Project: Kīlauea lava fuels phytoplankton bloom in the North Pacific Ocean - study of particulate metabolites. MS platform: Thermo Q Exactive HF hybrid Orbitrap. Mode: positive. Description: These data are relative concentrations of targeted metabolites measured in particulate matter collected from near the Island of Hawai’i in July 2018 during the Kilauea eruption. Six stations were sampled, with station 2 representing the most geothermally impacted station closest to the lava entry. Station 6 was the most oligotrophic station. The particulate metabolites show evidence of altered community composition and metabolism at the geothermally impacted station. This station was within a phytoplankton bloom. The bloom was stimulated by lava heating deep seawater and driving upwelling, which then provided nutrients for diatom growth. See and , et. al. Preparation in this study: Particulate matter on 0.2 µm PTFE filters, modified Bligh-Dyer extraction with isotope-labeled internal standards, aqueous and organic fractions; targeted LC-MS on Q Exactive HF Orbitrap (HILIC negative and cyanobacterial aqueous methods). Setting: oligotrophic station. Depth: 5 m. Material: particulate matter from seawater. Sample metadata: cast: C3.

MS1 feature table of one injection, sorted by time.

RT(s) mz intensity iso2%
44 121.032 3.1e5 -
44 103.051 3.0e5 -
44 600.552 2.5e5 -
44 148.097 2.5e5 -
44 145.061 7.8e5 -
44 256.984 6.9e5 -
44 160.097 6.7e5 -
44 180.894 4.7e5 -
44 472.652 4.0e5 -
44 424.680 4.0e5 -
44 458.708 3.9e5 -
44 153.039 3.7e5 -
44 400.749 3.7e5 -
44 176.092 3.2e5 -
44 668.522 3.2e5 -
44 340.775 3.0e5 -
44 353.741 2.9e5 -
44 722.487 2.8e5 -
44 572.628 2.6e5 -
44 486.632 2.6e5 -
44 428.674 2.5e5 -
44 196.875 2.4e5 -
44 208.859 2.0e5 -
45 398.752 7.2e5 -
45 278.901 7.0e5 -
45 224.876 6.8e5 -
45 166.064 6.5e5 -
45 456.711 6.4e5 -
45 586.573 5.8e5 -
45 530.611 5.7e5 -
45 336.859 5.2e5 -
45 396.755 5.1e5 -
45 702.490 5.1e5 -
45 582.578 4.8e5 -
45 700.493 4.6e5 -
45 190.107 4.5e5 -
45 644.531 4.4e5 -
45 139.143 4.2e5 -
45 396.737 4.2e5 -
45 642.534 4.0e5 -
45 129.102 3.9e5 -
45 250.840 3.7e5 -
45 368.719 3.7e5 -
45 544.591 3.7e5 -
45 444.745 3.7e5 -
45 174.112 3.6e5 -
45 588.570 3.6e5 -
45 704.487 3.5e5 -
45 252.801 3.4e5 -
45 304.914 3.1e5 -
45 189.123 3.0e5 -
45 245.959 2.9e5 -
45 281.898 2.9e5 -
45 516.666 2.9e5 -
45 646.528 2.8e5 -
45 238.821 2.7e5 -
45 279.901 2.6e5 -
45 289.833 2.5e5 -
45 319.849 2.5e5 -
45 698.496 2.5e5 -
45 210.856 2.4e5 -
45 323.843 2.4e5 -
45 193.063 2.2e5 -
45 454.774 2.2e5 -
45 516.647 2.2e5 -
45 125.045 1.9e5 -
45 347.145 5.0e5 -
45 270.964 4.6e5 -
45 394.818 4.4e5 -
45 454.714 4.1e5 -
45 342.790 4.0e5 -
45 484.635 4.0e5 -
45 396.815 3.6e5 -
45 514.669 3.5e5 -
45 482.639 3.5e5 -
45 346.888 3.4e5 -
45 540.597 3.3e5 -
45 522.623 3.3e5 -
45 330.746 3.1e5 -
45 183.036 2.8e5 -
45 640.537 2.8e5 -
45 502.704 2.7e5 -
45 574.625 2.5e5 -
45 760.448 2.3e5 -
45 394.740 2.1e5 -
45 409.703 2.1e5 -
45 456.692 2.0e5 -
45 560.663 2.0e5 -
45 175.108 6.8e5 -
45 268.872 6.7e5 -
45 185.092 4.8e5 -
45 236.998 4.5e5 -
45 149.063 3.5e5 -
45 311.817 2.9e5 -
45 442.748 2.7e5 -
45 158.104 2.5e5 -
45 233.968 2.5e5 -
45 295.783 2.4e5 -
45 154.036 2.4e5 -
46 260.936 4.5e5 -
46 294.885 3.5e5 -
46 326.831 3.4e5 -
46 124.087 3.4e5 -
46 356.735 3.2e5 -
46 187.108 3.1e5 -
46 247.948 3.1e5 -
46 338.857 2.9e5 -
46 258.981 2.9e5 -
46 411.700 2.1e5 -
46 101.053 1.9e5 -
46 462.641 1.6e5 -
46 209.084 6.4e5 -
46 156.085 6.3e5 -
46 268.079 5.8e5 -
46 291.105 5.1e5 -
46 229.043 4.0e5 -
46 454.978 3.6e5 -
46 273.094 2.4e5 -
46 93.022 2.2e5 -
46 118.123 6.4e5 -
46 102.536 5.0e5 -
46 262.933 4.1e5 -
46 160.037 3.5e5 -
46 156.102 2.3e5 -
46 198.011 1.8e5 -
47 142.052 7.8e5 -
47 289.139 5.9e5 -
47 124.037 4.9e5 -
47 122.547 4.5e5 -
47 148.043 2.7e5 -
47 213.036 2.5e5 -
47 313.814 2.4e5 -
47 302.917 2.4e5 -
47 145.001 1.9e5 -
47 182.067 5.6e5 -
47 163.012 2.3e5 -
47 160.020 2.2e5 -
47 185.031 1.8e5 -
47 341.994 1.8e5 -
47 413.014 1.8e5 -
47 369.051 3.5e5 -
47 391.032 3.0e5 -
47 339.996 1.7e5 -
47 291.789 1.6e5 -
48 328.828 2.6e5 -
48 265.131 2.5e5 -
48 284.832 1.7e5 -
48 452.777 1.6e5 -
48 504.701 1.3e5 -
48 186.112 7.3e5 -
48 161.063 6.7e5 -
48 102.092 5.1e5 -
48 166.916 3.2e5 -
48 386.786 3.1e5 -
48 384.789 2.7e5 -
48 148.097 1.7e5 -
48 269.872 1.1e5 -
48 129.052 4.2e5 -
48 130.050 3.9e5 -
48 236.998 2.1e5 -
48 296.812 1.4e5 -
48 258.981 1.1e5 -
48 292.863 1.1e5 -
49 270.869 2.9e5 -
49 267.918 2.1e5 -
49 351.116 1.6e5 -
49 171.099 1.2e5 -
49 168.102 3.1e5 -
49 191.054 2.9e5 -
49 130.098 2.8e5 -
49 166.053 1.2e5 -
49 338.959 1.2e5 -
50 192.159 1.8e5 -
50 352.845 1.6e5 -
50 364.811 1.4e5 -
50 111.081 1.1e5 -
50 183.965 9.1e4 -
50 226.891 1.7e5 -
50 108.045 1.4e5 -
50 148.060 1.1e5 -
50 279.865 1.0e5 -
50 251.940 8.0e5 -
50 177.131 1.5e5 -
50 126.041 1.3e5 -
50 104.031 1.1e5 -
51 207.069 2.0e5 -
51 210.913 1.4e5 -
51 297.933 1.2e5 -
51 158.981 1.0e5 -
51 168.096 2.8e5 -
51 99.056 2.6e5 -
51 313.910 1.7e5 -
51 150.077 3.5e5 -
51 122.060 2.3e5 -
51 316.978 1.9e5 -
51 120.023 1.4e5 -
51 215.088 1.2e5 -
51 127.112 7.8e4 -
52 94.546 5.8e5 -
52 268.079 4.4e5 -
